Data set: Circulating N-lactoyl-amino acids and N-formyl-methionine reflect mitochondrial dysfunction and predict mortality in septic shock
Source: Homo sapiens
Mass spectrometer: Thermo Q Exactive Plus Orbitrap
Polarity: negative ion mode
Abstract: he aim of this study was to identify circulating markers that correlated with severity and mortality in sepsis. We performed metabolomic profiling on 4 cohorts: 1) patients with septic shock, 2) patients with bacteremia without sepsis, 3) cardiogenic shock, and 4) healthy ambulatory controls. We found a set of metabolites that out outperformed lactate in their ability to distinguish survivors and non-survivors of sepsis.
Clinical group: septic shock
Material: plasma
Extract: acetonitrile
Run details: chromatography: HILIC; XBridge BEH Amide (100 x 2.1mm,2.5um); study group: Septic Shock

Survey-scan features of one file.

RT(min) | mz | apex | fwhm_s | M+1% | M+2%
5.84 | 967.969 | 1.4e5 | 5 | - | -
5.84 | 88.563 | 1.3e5 | 17 | - | -
5.86 | 141.005 | 1.1e6 | 24 | - | -
5.86 | 221.004 | 9.6e5 | 5 | - | -
5.86 | 483.133 | 7.1e5 | 5 | - | -
5.86 | 809.023 | 5.5e5 | 10 | - | -
5.86 | 303.007 | 5.4e5 | 3 | - | -
5.86 | 475.006 | 4.5e5 | 5 | - | -
5.86 | 393.003 | 4.3e5 | 7 | - | -
5.86 | 387.278 | 2.0e5 | 13 | - | -
5.86 | 914.986 | 1.8e5 | 7 | - | -
5.86 | 453.017 | 1.8e5 | 14 | - | -
5.86 | 70.451 | 1.4e5 | 28 | - | -
5.88 | 961.047 | 8.2e5 | 20 | 42 | -
5.88 | 70.340 | 6.9e5 | 17 | - | -
5.88 | 423.112 | 4.0e5 | 5 | - | -
5.88 | 305.200 | 3.0e5 | 16 | - | -
5.88 | 891.025 | 2.9e5 | 9 | - | -
5.88 | 669.480 | 2.6e5 | 10 | - | -
5.88 | 756.041 | 2.5e5 | 16 | - | -
5.88 | 727.520 | 2.4e5 | 11 | - | -
5.88 | 304.962 | 2.1e5 | 11 | - | -
5.90 | 331.050 | 1.2e6 | 6 | - | -
5.90 | 140.961 | 1.1e6 | 16 | - | -
5.90 | 387.047 | 8.5e5 | 11 | - | -
5.90 | 128.035 | 7.7e5 | 6 | - | -
5.90 | 495.056 | 7.4e5 | 6 | - | -
5.90 | 140.107 | 7.3e5 | 15 | - | -
5.90 | 210.050 | 6.8e5 | 5 | - | -
5.90 | 801.087 | 6.6e5 | 6 | - | -
5.90 | 577.059 | 5.8e5 | 5 | - | -
5.90 | 743.044 | 3.6e5 | 7 | - | -
5.90 | 883.089 | 3.3e5 | 3 | - | -
5.90 | 362.982 | 2.9e5 | 21 | - | -
5.90 | 140.984 | 2.1e5 | 14 | - | -
5.90 | 91.225 | 1.1e5 | 6 | - | -
5.92 | 140.997 | 9.4e5 | 8 | - | -
5.92 | 305.083 | 2.0e5 | 13 | - | -
5.92 | 86.025 | 1.3e5 | 14 | - | -
5.94 | 141.073 | 1.1e6 | 10 | - | -
5.94 | 340.051 | 3.2e5 | 11 | - | -
5.94 | 986.011 | 2.4e5 | 16 | - | -
5.94 | 87.045 | 1.3e5 | 14 | - | -
5.96 | 141.031 | 5.3e5 | 32 | - | -
5.96 | 258.047 | 4.0e5 | 7 | - | -
5.96 | 400.071 | 3.2e5 | 6 | - | -
5.96 | 821.504 | 2.4e5 | 17 | - | -
5.98 | 517.060 | 7.7e5 | 7 | - | -
5.98 | 268.042 | 6.3e5 | 6 | - | -
5.98 | 432.048 | 4.5e5 | 7 | - | -
5.98 | 318.069 | 4.4e5 | 13 | - | -
5.98 | 599.064 | 3.8e5 | 7 | - | -
5.98 | 211.030 | 3.8e5 | 5 | - | -
5.98 | 176.044 | 2.6e5 | 8 | - | -
5.98 | 126.017 | 1.2e5 | 11 | - | -
6.00 | 239.077 | 4.5e5 | 6 | - | -
6.00 | 541.061 | 2.8e5 | 6 | - | -
6.00 | 514.050 | 2.6e5 | 8 | - | -
6.00 | 140.971 | 2.4e5 | 26 | - | -
6.00 | 172.033 | 2.2e5 | 7 | - | -
6.00 | 113.036 | 2.0e5 | 10 | - | -
6.00 | 114.020 | 1.8e5 | 9 | - | -
6.02 | 141.028 | 8.7e5 | 33 | - | -
6.02 | 295.052 | 6.6e5 | 6 | - | -
6.02 | 141.936 | 4.4e5 | 13 | - | -
6.02 | 377.055 | 4.4e5 | 10 | - | -
6.02 | 459.059 | 3.9e5 | 7 | - | -
6.03 | 72.009 | 9.6e4 | 13 | - | -
6.05 | 237.049 | 7.4e5 | 3 | - | -
6.05 | 95.025 | 1.4e5 | 5 | - | -
6.07 | 215.067 | 1.2e6 | 6 | - | -
6.07 | 141.033 | 4.6e5 | 13 | - | -
6.07 | 97.027 | 2.2e5 | 7 | - | -
6.09 | 174.088 | 1.1e6 | 5 | - | -
6.09 | 250.081 | 4.8e5 | 7 | - | -
6.09 | 100.010 | 3.5e5 | 14 | - | -
6.09 | 183.014 | 2.6e5 | 15 | - | -
6.11 | 168.028 | 1.2e6 | 5 | - | -
6.11 | 250.031 | 1.2e6 | 5 | - | -
6.11 | 256.091 | 1.1e6 | 5 | - | -
6.11 | 141.000 | 8.9e5 | 16 | - | -
6.11 | 131.083 | 6.9e5 | 5 | - | -
6.11 | 228.049 | 5.7e5 | 5 | - | -
6.11 | 332.034 | 5.5e5 | 5 | - | -
6.11 | 338.094 | 5.3e5 | 5 | - | -
6.11 | 168.078 | 4.7e5 | 6 | - | -
6.11 | 496.041 | 3.4e5 | 5 | - | -
6.11 | 125.993 | 1.6e5 | 8 | - | -
6.13 | 82.003 | 1.0e6 | 13 | - | -
6.13 | 140.108 | 9.1e5 | 15 | - | -
6.13 | 141.934 | 9.1e5 | 20 | - | -
6.13 | 223.029 | 8.1e5 | 33 | - | -
6.13 | 721.959 | 2.8e5 | 18 | - | -
6.13 | 897.508 | 2.6e5 | 32 | - | -
6.13 | 307.949 | 2.4e5 | 15 | - | -
6.13 | 302.139 | 2.3e5 | 15 | - | -
6.13 | 950.926 | 1.9e5 | 9 | - | -
6.13 | 483.133 | 1.8e5 | 16 | - | -
6.13 | 412.992 | 1.7e5 | 10 | - | -
6.13 | 292.011 | 1.6e5 | 22 | - | -
6.13 | 226.027 | 1.5e5 | 9 | - | -
6.15 | 844.963 | 1.1e6 | 13 | 14 | -
6.15 | 586.974 | 8.0e5 | 9 | - | -
6.15 | 140.962 | 7.7e5 | 10 | - | -
6.15 | 127.997 | 6.8e5 | 33 | - | -
6.15 | 803.961 | 4.2e5 | 16 | - | -
6.15 | 347.020 | 3.4e5 | 18 | - | -
6.15 | 729.975 | 3.4e5 | 11 | - | -
6.15 | 802.954 | 2.7e5 | 9 | - | -
6.15 | 328.000 | 2.7e5 | 17 | - | -
6.15 | 884.956 | 2.6e5 | 15 | - | -
6.15 | 886.468 | 2.2e5 | 9 | - | -
6.17 | 182.013 | 1.2e6 | 34 | - | -
6.17 | 657.498 | 7.9e5 | 8 | - | -
6.17 | 305.000 | 5.3e5 | 30 | - | -
6.17 | 106.986 | 5.1e5 | 30 | - | -
6.17 | 223.005 | 4.0e5 | 31 | - | -
6.17 | 920.046 | 3.7e5 | 29 | - | -
6.17 | 962.049 | 3.1e5 | 10 | - | -
6.17 | 96.759 | 2.8e5 | 31 | - | -
6.17 | 751.481 | 2.7e5 | 8 | 48 | -
6.17 | 124.006 | 2.3e5 | 10 | - | -
6.17 | 108.007 | 2.0e5 | 34 | - | -
6.17 | 639.956 | 1.9e5 | 20 | - | -
6.17 | 215.010 | 1.7e5 | 28 | - | -
6.17 | 126.905 | 1.4e5 | 16 | - | -
6.17 | 236.015 | 1.3e5 | 13 | - | -
6.19 | 533.992 | 8.3e5 | 9 | - | -
6.19 | 860.995 | 4.4e5 | 15 | - | -
6.19 | 606.971 | 3.8e5 | 11 | - | -
6.19 | 545.973 | 3.6e5 | 10 | - | -
6.19 | 669.479 | 3.3e5 | 9 | - | -
6.19 | 768.522 | 3.1e5 | 5 | - | -
6.19 | 944.006 | 3.1e5 | 5 | - | -
6.19 | 676.993 | 2.8e5 | 17 | - | -
6.19 | 619.020 | 2.7e5 | 11 | - | -
6.19 | 645.016 | 2.6e5 | 7 | - | -
6.19 | 553.014 | 2.6e5 | 32 | - | -
6.19 | 809.524 | 2.5e5 | 6 | - | -
6.19 | 691.193 | 1.3e5 | 31 | - | -
6.21 | 750.980 | 1.2e6 | 6 | - | -
6.21 | 627.976 | 1.0e6 | 10 | - | -
6.21 | 926.967 | 1.0e6 | 10 | 33 | -
6.21 | 780.000 | 9.8e5 | 8 | - | -
6.21 | 791.981 | 9.0e5 | 8 | - | -
6.21 | 70.340 | 8.4e5 | 9 | - | -
6.21 | 862.003 | 7.6e5 | 8 | - | -
6.21 | 778.992 | 7.5e5 | 10 | - | -
6.21 | 809.022 | 6.7e5 | 8 | - | -
6.21 | 450.980 | 6.7e5 | 23 | - | -
6.21 | 537.017 | 6.3e5 | 32 | - | -
6.21 | 727.020 | 6.1e5 | 8 | - | -
6.21 | 534.016 | 5.9e5 | 8 | - | -
6.21 | 616.496 | 5.7e5 | 7 | 48 | -
6.21 | 832.983 | 5.4e5 | 10 | 50 | -
6.21 | 873.985 | 5.0e5 | 7 | - | -
6.21 | 594.990 | 4.9e5 | 8 | - | -
6.21 | 575.495 | 4.9e5 | 7 | - | -
6.21 | 76.257 | 4.8e5 | 33 | - | -
6.21 | 914.986 | 4.5e5 | 7 | - | -
6.21 | 686.017 | 4.4e5 | 5 | - | -
6.21 | 113.993 | 4.3e5 | 33 | - | -
6.21 | 81.991 | 4.0e5 | 23 | - | -
6.21 | 553.988 | 4.0e5 | 11 | - | -
6.21 | 850.023 | 3.6e5 | 9 | 78 | -
6.21 | 628.477 | 3.0e5 | 11 | - | -
6.21 | 673.029 | 2.7e5 | 25 | - | -
6.21 | 874.487 | 2.4e5 | 28 | - | -
6.21 | 966.959 | 2.2e5 | 14 | - | -
6.21 | 770.977 | 1.9e5 | 8 | - | -
6.21 | 117.259 | 1.9e5 | 9 | - | -
6.21 | 174.052 | 1.6e5 | 6 | - | -
6.23 | 709.979 | 1.1e6 | 11 | 18 | -
6.23 | 614.986 | 1.1e6 | 17 | - | -
6.23 | 762.961 | 1.1e6 | 13 | 24 | -
6.23 | 452.014 | 1.0e6 | 11 | - | -
6.23 | 696.989 | 9.0e5 | 10 | - | -
6.23 | 141.935 | 7.1e5 | 5 | - | -
6.23 | 768.020 | 6.9e5 | 8 | - | -
6.23 | 680.958 | 6.7e5 | 20 | - | -
6.23 | 838.043 | 5.1e5 | 8 | - | -
6.23 | 647.972 | 4.5e5 | 17 | - | -
6.23 | 616.020 | 4.1e5 | 9 | - | -
6.23 | 932.025 | 4.0e5 | 6 | - | -
6.23 | 635.992 | 3.9e5 | 7 | - | -
6.23 | 688.973 | 3.6e5 | 10 | - | -
6.23 | 780.502 | 3.4e5 | 10 | - | -
6.23 | 73.002 | 3.3e5 | 8 | - | -
6.23 | 587.476 | 3.2e5 | 14 | - | -
6.23 | 504.971 | 1.9e5 | 5 | - | -
6.25 | 249.082 | 9.6e5 | 3 | - | -
6.25 | 163.062 | 9.4e5 | 6 | - | -
6.25 | 532.983 | 7.8e5 | 23 | - | -
6.25 | 401.130 | 3.5e5 | 7 | - | -
6.25 | 598.955 | 3.2e5 | 22 | - | -
6.25 | 868.926 | 1.7e5 | 14 | - | -
6.25 | 255.233 | 1.6e5 | 34 | - | -
6.25 | 638.947 | 1.2e5 | 11 | - | -
6.26 | 142.996 | 9.3e5 | 39 | - | -
6.26 | 233.086 | 9.2e5 | 7 | - | -
